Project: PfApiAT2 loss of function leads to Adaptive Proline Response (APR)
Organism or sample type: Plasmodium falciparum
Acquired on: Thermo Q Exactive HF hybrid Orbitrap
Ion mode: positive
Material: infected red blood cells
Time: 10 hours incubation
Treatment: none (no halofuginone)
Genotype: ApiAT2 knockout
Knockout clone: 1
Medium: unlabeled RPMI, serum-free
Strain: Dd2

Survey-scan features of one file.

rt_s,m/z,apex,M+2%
433,672.420,8.0e5,-
433,75.100,1.3e6,-
435,706.592,1.9e6,-
435,163.133,1.1e6,-
435,144.982,9.7e5,-
435,753.586,8.9e5,-
435,751.570,5.3e5,-
435,728.574,4.3e5,-
435,182.985,3.5e5,-
435,673.423,2.8e5,-
435,149.023,2.6e5,-
435,176.066,8.3e5,-
435,199.188,2.9e5,-
435,186.214,2.7e5,-
435,278.116,5.2e5,-
435,78.173,4.2e5,-
436,260.124,1.1e6,-
436,717.589,1.1e6,11
436,78.173,1.4e6,-
436,78.172,6.3e5,-
436,739.571,3.0e5,11
437,78.285,6.6e5,-
437,636.422,4.8e5,-
437,80.616,2.7e5,-
437,741.528,3.7e5,21
438,78.174,2.5e6,-
438,78.285,1.0e6,-
438,726.057,7.7e5,-
438,78.284,4.5e5,-
439,343.285,9.7e5,-
439,184.073,2.1e6,-
439,80.616,6.3e5,-
439,80.615,2.5e5,-
439,80.728,2.4e5,-
439,677.557,2.6e5,-
440,727.564,1.5e6,-
440,795.549,4.9e5,-
440,186.218,3.2e5,-
440,689.557,2.0e6,9
440,104.107,1.3e6,-
